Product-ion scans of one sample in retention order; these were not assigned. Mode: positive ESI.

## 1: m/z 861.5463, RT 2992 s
121.0984 27, 172.9467 25, 184.0731 474, 222.0804 31, 265.0085 40, 266.8936 32, 283.0187 999, 284.0219 311, 285.0233 181, 379.4588 29, 436.8101 28, 510.2923 29, 518.2674 27, 532.6893 28, 577.5154 54, 578.5223 65, 579.5229 188, 601.5042 46, 641.9372 29, 699.9684 28, 743.1049 31

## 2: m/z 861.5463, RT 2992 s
183.9460 16, 266.1001 11, 283.1393 263, 284.1185 97, 285.2292 78, 519.7914 14, 535.8645 12, 537.6855 21, 555.5478 43, 577.6422 18, 578.7307 59, 579.8267 124, 599.8168 39, 600.7933 62, 601.7140 509, 619.8188 72, 623.5612 13, 667.6189 15, 677.0338 49, 730.1735 77, 730.8013 999, 731.8760 41, 749.7046 11, 787.8663 14, 801.7605 11, 803.9775 14, 843.8323 85, 845.0105 12

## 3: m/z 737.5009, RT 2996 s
184.1378 283, 185.0392 93, 186.1125 64, 187.2216 52, 496.7539 56, 550.8340 85, 551.7369 70, 552.8063 999, 553.7273 102, 574.7573 58, 582.5510 62, 590.6023 83, 596.8239 517, 655.9264 54, 661.7351 78, 662.7609 58, 677.7513 151, 678.6719 215, 679.8210 343, 680.6006 173, 681.5477 73, 691.8375 127, 692.7952 110, 703.7968 52, 718.8392 51, 720.0820 391, 720.8551 135, 721.7468 53

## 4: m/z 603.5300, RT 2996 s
240.2693 11, 265.2582 20, 271.3245 51, 272.3411 68, 273.3185 35, 274.3050 16, 313.3746 574, 314.3807 999, 315.3725 514, 316.0896 12, 343.3817 12, 347.4222 11, 367.4401 12, 545.6040 12, 547.6199 11, 585.7887 44, 586.7817 11

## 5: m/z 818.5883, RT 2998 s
184.1833 333, 347.3968 77, 375.3077 85, 425.0388 94, 435.8786 121, 553.1945 71, 575.7764 86, 601.6768 883, 614.4215 75, 625.7382 87, 632.8711 136, 633.8175 959, 634.5206 73, 643.6201 77, 677.7554 203, 706.8042 91, 723.4393 171, 742.7947 81, 755.8014 151, 759.8655 113, 760.7650 252, 762.9618 73, 782.1998 89, 782.8160 111, 784.0863 159, 800.8602 999, 801.8640 502, 807.6085 112

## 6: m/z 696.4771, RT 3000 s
184.0734 264, 185.0765 134, 186.0769 110, 227.2022 74, 281.2470 58, 363.1716 64, 403.1997 57, 419.2299 70, 439.2065 64, 460.2688 76, 480.2405 189, 481.2418 107, 496.2660 80, 510.2489 103, 511.2621 143, 527.2557 501, 528.2582 999, 536.3055 189, 537.3079 130, 550.3088 64, 567.3225 219, 583.3179 235, 584.3203 890, 592.3636 280, 606.3700 56, 623.3804 110, 640.3855 273, 648.4255 224

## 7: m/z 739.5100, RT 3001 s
155.1367 116, 211.0782 111, 349.2668 40, 363.3927 27, 401.3741 224, 419.4615 251, 465.8078 27, 475.5152 451, 483.5701 30, 491.7665 45, 529.7827 104, 549.8585 47, 553.7601 27, 580.3492 27, 598.7836 107, 603.7761 999, 608.9160 53, 624.7971 43, 657.7850 27, 679.7064 213, 680.7594 307, 681.8319 100, 683.8910 60, 693.9381 39, 694.8550 77, 720.8921 71, 721.7920 223, 722.7296 33

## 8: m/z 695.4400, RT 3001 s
184.0731 999, 185.0767 332, 186.0773 216, 227.2002 106, 228.2038 75, 255.2314 85, 256.2349 105, 257.2381 43, 281.2480 43, 363.1712 78, 403.2037 77, 418.2278 36, 419.2339 50, 439.2050 45, 453.1816 43, 459.2664 71, 471.1920 69, 479.2342 96, 480.2416 146, 495.2673 67, 509.2450 56, 527.2547 622, 535.2977 121, 536.3068 92, 583.3174 267, 591.3581 145, 639.3821 47, 647.4207 91

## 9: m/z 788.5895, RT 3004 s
184.1120 261, 185.1386 44, 186.1780 11, 506.5023 10, 524.4309 11, 560.8326 22, 601.6770 104, 602.7965 146, 603.7039 888, 604.7037 48, 647.8000 11, 690.6360 14, 729.7672 30, 730.7637 999, 731.9277 12, 743.8477 12, 747.0254 11, 770.7834 62, 771.7949 36

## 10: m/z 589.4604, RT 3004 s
151.9556 38, 163.1017 31, 247.3023 30, 312.0328 34, 417.7802 39, 424.6564 30, 436.7000 33, 439.9514 29, 476.4044 52, 477.7896 75, 487.6658 50, 488.4759 33, 489.7365 40, 498.7809 33, 501.8509 60, 513.7651 39, 529.8159 37, 530.8824 54, 531.6636 518, 533.5613 85, 542.8796 42, 543.7070 132, 544.5652 110, 545.4601 79, 553.7996 83, 570.7919 234, 571.7776 999, 572.7159 71

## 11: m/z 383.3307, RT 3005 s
127.1258 72, 131.1653 16, 137.1523 16, 145.0096 17, 149.1740 109, 161.1689 51, 163.9854 18, 175.2065 87, 207.2605 25, 211.1751 21, 213.2044 26, 247.9755 145, 327.2721 999, 328.2326 87

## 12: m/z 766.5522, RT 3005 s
184.0853 619, 185.2045 129, 390.4312 43, 403.3656 113, 419.3910 48, 457.4714 54, 475.5357 102, 483.4963 55, 484.5601 41, 500.5600 49, 501.4927 43, 514.5975 50, 526.4869 41, 623.6567 165, 625.7253 379, 629.8005 135, 630.8004 129, 679.6212 999, 690.9199 44, 705.7699 57, 706.9889 70, 707.9081 55, 708.8289 111, 709.9122 41, 710.7908 44, 747.9260 167, 748.7534 285, 749.6853 346

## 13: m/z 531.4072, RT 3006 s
111.1197 61, 123.0074 15, 125.1451 23, 167.1512 40, 169.1771 12, 185.2180 42, 273.2641 430, 291.2281 317, 345.3032 999, 346.1093 31, 363.3853 18, 419.4087 44, 473.6611 11, 474.6693 19, 475.4288 188, 512.4614 42, 513.5442 618, 514.4452 14

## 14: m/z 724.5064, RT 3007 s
106.9128 31, 184.0730 36, 203.0825 29, 237.2314 28, 255.7131 30, 281.2498 37, 436.6879 31, 452.9916 29, 495.2695 66, 496.2662 91, 511.2573 202, 512.2643 311, 542.4972 41, 552.3314 156, 567.3220 314, 568.3260 984, 608.3952 66, 623.3864 151, 624.3892 999, 634.4095 77, 662.4474 39, 680.4525 338

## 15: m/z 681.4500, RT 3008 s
184.0734 172, 185.0771 60, 186.0776 65, 262.2538 34, 264.2677 39, 439.2026 41, 440.2069 140, 441.2102 100, 456.1987 77, 457.2017 37, 494.2532 48, 495.2619 81, 496.2692 209, 497.2715 286, 511.2598 117, 512.2643 693, 513.2668 999, 550.3118 38, 551.3214 85, 552.3380 48, 553.3350 94, 567.3192 26, 568.3259 393, 569.3297 851, 607.3799 81, 624.3987 37, 625.3925 298, 663.4414 66

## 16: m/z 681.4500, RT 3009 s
553.5536 21, 567.5862 11, 568.5186 61, 569.5204 126, 608.6578 14, 609.5862 53, 623.6172 26, 624.6697 283, 625.6020 999, 626.6773 24, 663.6816 14

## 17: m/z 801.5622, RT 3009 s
184.1443 328, 393.4238 61, 437.4006 60, 445.5285 57, 493.5699 95, 503.6630 66, 517.1675 58, 537.5637 150, 563.6299 101, 589.7594 62, 611.8909 57, 616.7690 94, 629.8058 191, 647.7631 87, 689.8308 78, 702.3077 67, 703.9691 274, 716.9175 73, 741.9423 77, 743.8376 182, 744.5885 91, 756.4001 73, 765.9623 157, 769.7380 86, 772.6691 66, 783.7726 999, 784.8689 153, 792.9557 244

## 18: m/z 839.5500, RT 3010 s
184.1815 84, 475.4674 357, 481.5062 42, 483.4170 337, 501.4077 419, 509.3041 29, 532.7040 44, 575.7952 41, 579.8732 36, 654.7141 43, 673.6714 29, 680.7310 159, 727.7550 37, 739.7933 33, 762.7645 41, 765.9252 53, 776.8081 38, 780.1226 37, 780.7736 47, 781.8665 164, 783.7933 29, 789.3027 34, 793.8333 33, 795.8033 41, 807.7874 617, 820.9547 63, 821.8818 999, 822.7975 72

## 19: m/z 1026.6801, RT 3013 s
421.4457 30, 504.6996 40, 520.7918 114, 521.7014 89, 522.6779 181, 538.6987 33, 539.7512 43, 540.6572 29, 577.6992 24, 611.7323 21, 683.0620 36, 684.2710 35, 684.8959 32, 751.8632 20, 761.8304 21, 811.9689 23, 846.9800 55, 864.2529 60, 865.0154 96, 884.9033 23, 897.2717 27, 942.2268 25, 951.0176 30, 967.0701 47, 994.2690 29, 995.1005 23, 1009.0095 999, 1010.0341 38

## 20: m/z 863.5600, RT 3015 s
427.4148 28, 499.4956 30, 520.6580 49, 521.8016 237, 538.8084 69, 539.6669 65, 577.7855 55, 581.5199 98, 587.5628 29, 599.7276 47, 601.7220 71, 602.8605 70, 603.7727 183, 605.8528 42, 683.7874 23, 696.6854 30, 704.7690 28, 731.7089 249, 732.8778 518, 782.2251 34, 803.8026 53, 805.9589 55, 827.8527 29, 831.8187 999, 832.6506 50, 845.1277 50, 845.9277 599, 846.7820 80

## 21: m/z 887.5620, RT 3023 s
127.0871 115, 130.8840 117, 184.0729 557, 216.9439 118, 255.0308 118, 268.1419 107, 283.0192 586, 296.1608 110, 309.2753 226, 320.0249 114, 400.8117 126, 553.7309 112, 618.0262 114, 627.5342 999, 654.0212 126, 689.9448 144, 728.2881 118

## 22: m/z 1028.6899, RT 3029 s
298.3380 81, 520.8672 92, 521.9591 119, 522.7388 128, 524.0272 80, 577.9121 123, 603.8196 57, 627.7548 247, 702.7487 77, 705.0594 111, 849.0941 142, 864.9387 56, 867.0331 184, 885.3262 56, 890.7085 62, 952.9508 57, 956.8828 74, 970.7113 52, 972.0417 68, 990.9658 104, 993.9418 71, 996.9730 118, 1000.3362 58, 1007.9275 52, 1010.9427 999, 1011.7783 116, 1019.4893 69, 1021.1812 61

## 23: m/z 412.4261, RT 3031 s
208.0854 90, 269.3105 255, 301.3184 999, 312.6642 146, 316.3753 85, 335.3707 86, 336.3871 133, 365.3475 131, 377.6524 408, 380.3878 280, 382.3656 151, 404.0858 196

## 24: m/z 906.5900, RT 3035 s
287.1221 182, 355.2209 166, 429.2645 378, 471.4828 98, 565.6465 115, 600.8606 102, 601.7192 999, 608.5721 96, 629.9448 91, 667.7343 105, 690.8754 107, 720.8506 111, 748.1781 130, 794.2405 91, 798.9863 97, 843.0846 108, 846.7570 90, 848.6011 241, 849.2380 207, 860.4991 95, 861.8483 115, 871.9916 167, 872.9875 159, 875.0283 196, 876.5591 87, 884.4681 112, 888.9437 287, 889.9963 407

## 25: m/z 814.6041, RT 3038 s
184.1246 360, 185.1649 20, 227.2023 54, 255.2998 24, 283.3464 26, 309.3326 23, 520.3469 16, 523.6534 11, 550.5663 11, 559.7248 12, 573.8530 12, 577.6804 20, 627.6821 96, 628.8981 123, 629.7303 999, 630.6421 19, 673.8207 39, 684.9135 12, 716.8599 15, 729.7133 26, 756.8900 38, 770.8756 13, 779.0262 12, 780.8221 16, 782.8998 62, 796.7589 146, 797.5972 25, 805.7518 34

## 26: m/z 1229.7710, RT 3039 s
273.1277 402, 311.3815 324, 312.7306 233, 346.2564 263, 512.2781 239, 609.9325 306, 620.8600 229, 722.6980 300, 805.7739 481, 905.9747 234, 969.2036 248, 971.8888 463, 997.9648 329, 1008.9780 357, 1018.9536 394, 1027.3433 999, 1043.1316 995, 1067.9763 619, 1072.1702 839, 1078.2896 284, 1085.9551 283, 1088.0460 832, 1091.6201 242, 1116.2778 478, 1139.7241 546, 1144.0621 435, 1198.2301 323, 1212.2938 803

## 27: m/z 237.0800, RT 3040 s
116.9681 817, 134.9786 102, 152.9892 30, 195.0361 999, 237.0833 70

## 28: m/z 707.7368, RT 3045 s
184.1768 999, 185.1529 70, 186.2142 59, 356.3609 139, 357.1036 19, 452.5247 19, 523.6924 46, 551.8372 32, 567.7289 24, 597.8275 164, 603.8494 22, 607.7073 22, 627.8311 42, 632.0312 22, 632.8583 21, 645.8707 116, 648.8706 35, 649.7388 21, 650.7203 37, 652.7812 34, 663.7456 234, 664.7457 42, 672.8263 25, 673.7988 40, 682.7957 20, 689.8738 28, 690.8135 178, 691.7792 123

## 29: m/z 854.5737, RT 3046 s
184.2348 54, 476.5521 118, 559.8070 70, 574.5143 47, 575.8682 144, 585.8416 60, 588.6180 71, 595.0234 68, 599.7021 137, 603.9077 41, 610.6840 57, 627.9423 116, 639.6745 44, 642.6653 47, 669.8772 42, 695.7753 150, 716.5370 67, 790.9346 61, 794.8333 288, 795.9220 141, 796.7933 147, 813.0023 45, 818.5378 91, 819.9247 50, 820.8733 108, 822.8785 232, 836.8075 999, 837.7754 337

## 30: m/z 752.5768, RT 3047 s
184.1555 383, 390.3962 11, 569.6288 176, 648.7283 12, 693.6460 999, 694.6450 23, 706.7153 55, 734.7799 14

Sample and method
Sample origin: Homo sapiens
Acquired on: LTQ Orbitrap Velos
Preparation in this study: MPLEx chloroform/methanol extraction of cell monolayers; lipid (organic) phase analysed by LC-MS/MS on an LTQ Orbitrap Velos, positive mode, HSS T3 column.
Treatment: icMERS-CoV infection
Time: 0 h
Method: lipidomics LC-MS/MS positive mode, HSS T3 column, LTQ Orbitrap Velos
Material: primary human airway epithelial cells
Title: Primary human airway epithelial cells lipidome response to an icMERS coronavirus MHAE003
